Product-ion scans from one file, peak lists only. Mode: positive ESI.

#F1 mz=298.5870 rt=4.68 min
280.0930 100
281.0932 8
282.1125 24
285.1335 86
286.1363 11

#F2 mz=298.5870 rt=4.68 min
79.0216 89
92.0269 23
101.9500 46
119.9603 28
152.9894 35
197.9741 100
201.0918 64
212.9926 22
215.9850 51
257.9781 23

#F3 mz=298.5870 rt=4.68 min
79.0216 84
92.0271 31
101.9499 36
152.9895 43
196.9568 32
197.9740 100
201.0911 58
212.9917 25
215.9850 61
257.9781 34

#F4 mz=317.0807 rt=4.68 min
280.0930 100
281.0932 8
282.1125 24
285.1335 86
286.1363 11
302.1597 78
307.1154 59
317.0808 89

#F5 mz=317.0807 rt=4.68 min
79.0218 100
152.9895 56
201.0915 90
212.9934 68
302.0417 64

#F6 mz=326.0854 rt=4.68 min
280.0930 94
281.0932 8
282.1125 22
285.1335 81
286.1363 10
302.1597 73
307.1154 55
317.0808 84
318.0800 21
319.0772 8
326.0856 100

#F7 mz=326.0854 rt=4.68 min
74.0969 19
79.0217 100
92.0290 9
134.9787 15
152.9893 30
201.0910 42
212.9929 32
271.1692 14

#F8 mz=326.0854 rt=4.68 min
74.0969 13
79.0218 100
134.9790 17
152.9894 30
201.0912 55
212.9924 42

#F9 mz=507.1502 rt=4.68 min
507.1502 100

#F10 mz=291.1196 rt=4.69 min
249.1481 41
250.1519 6
291.1198 100

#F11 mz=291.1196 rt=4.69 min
92.0270 29
273.1095 19
291.1203 100

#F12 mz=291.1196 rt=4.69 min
273.1088 21
291.1196 100
